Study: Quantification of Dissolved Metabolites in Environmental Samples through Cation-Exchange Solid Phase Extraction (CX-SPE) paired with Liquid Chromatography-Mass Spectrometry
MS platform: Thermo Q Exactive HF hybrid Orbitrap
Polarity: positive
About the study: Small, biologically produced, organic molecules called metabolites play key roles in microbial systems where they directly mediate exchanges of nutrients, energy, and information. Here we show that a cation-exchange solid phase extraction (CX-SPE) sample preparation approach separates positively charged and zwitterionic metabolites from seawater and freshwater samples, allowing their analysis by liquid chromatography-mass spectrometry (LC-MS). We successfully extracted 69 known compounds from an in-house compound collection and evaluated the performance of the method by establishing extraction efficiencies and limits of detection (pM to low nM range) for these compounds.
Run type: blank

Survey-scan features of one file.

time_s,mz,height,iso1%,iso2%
6,69.045,1.5e5,-,-
6,95.086,1.3e5,-,-
6,113.060,1.2e5,-,-
6,228.069,1.0e5,-,-
6,109.102,9.4e4,-,-
6,119.086,8.8e4,-,-
6,107.086,7.5e4,-,-
6,105.070,6.9e4,-,-
6,118.069,6.9e4,-,-
6,111.044,5.4e4,-,-
6,71.086,5.3e4,-,-
6,114.055,3.6e4,-,-
7,210.058,7.0e4,-,-
7,147.079,4.4e4,-,-
8,71.061,1.1e5,-,-
8,89.035,9.5e4,-,-
8,98.061,8.9e4,-,-
8,116.071,7.6e4,-,-
8,123.056,7.4e4,-,-
8,126.092,7.1e4,-,-
8,122.060,5.1e4,-,-
8,103.051,4.4e4,-,-
8,128.107,3.9e4,-,-
8,194.129,3.7e4,-,-
8,227.925,3.6e4,-,-
8,127.050,3.5e4,-,-
8,82.066,3.4e4,-,-
8,121.029,3.1e4,-,-
8,124.040,3.0e4,-,-
9,336.148,9.3e4,-,-
9,122.072,7.7e4,-,-
9,117.103,7.6e4,-,-
9,154.098,6.7e4,-,-
9,150.103,5.9e4,-,-
9,394.190,5.0e4,-,-
9,162.907,4.5e4,-,-
9,128.071,4.4e4,-,-
10,256.133,9.1e4,-,-
10,533.351,4.9e4,-,-
10,398.125,3.9e4,-,-
10,373.995,3.8e4,-,-
10,398.218,3.5e4,-,-
11,272.144,1.1e5,-,-
11,302.223,4.7e4,-,-
11,449.266,3.5e4,-,-
11,164.107,2.8e4,-,-
12,316.176,4.4e4,-,-
12,108.045,4.2e4,-,-
12,126.078,3.6e4,-,-
12,101.080,3.5e4,-,-
12,246.134,2.5e4,-,-
12,121.076,2.2e4,-,-
12,61.062,1.9e4,-,-
13,136.022,1.2e5,-,-
13,302.306,3.5e4,-,-
13,364.212,3.5e4,-,-
13,75.996,3.2e4,-,-
13,227.139,3.2e4,-,-
13,279.159,3.0e4,-,-
13,297.192,3.0e4,-,-
13,226.054,2.3e4,-,-
14,60.067,4.8e4,-,-
14,149.014,4.6e4,-,-
14,108.081,4.6e4,-,-
14,190.108,3.3e4,-,-
14,391.190,2.3e4,-,-
14,430.282,2.3e4,-,-
15,252.138,5.4e4,-,-
15,492.325,5.2e4,-,-
15,144.928,5.0e4,-,-
15,158.154,4.4e4,-,-
15,323.057,4.3e4,-,-
15,88.051,4.0e4,-,-
15,336.326,4.0e4,-,-
15,148.112,3.9e4,-,-
15,396.169,3.6e4,-,-
15,180.160,3.5e4,-,-
15,298.177,3.3e4,-,-
15,280.170,3.1e4,-,-
15,300.195,2.9e4,-,-
15,136.076,2.8e4,-,-
15,421.234,2.6e4,-,-
15,390.239,2.5e4,-,-
15,591.404,2.4e4,-,-
15,111.081,2.2e4,-,-
15,286.176,2.1e4,-,-
15,308.197,1.8e4,-,-
16,80.050,1.4e5,-,-
16,449.338,3.6e4,-,-
16,236.082,3.4e4,-,-
16,141.114,2.6e4,-,-
16,371.327,2.2e4,-,-
16,152.107,1.9e4,-,-
17,136.971,5.9e4,-,-
17,371.229,2.7e4,-,-
18,394.234,7.2e4,-,-
18,91.051,5.4e4,-,-
18,120.081,3.8e4,-,-
18,162.103,3.3e4,-,-
18,329.171,2.2e4,-,-
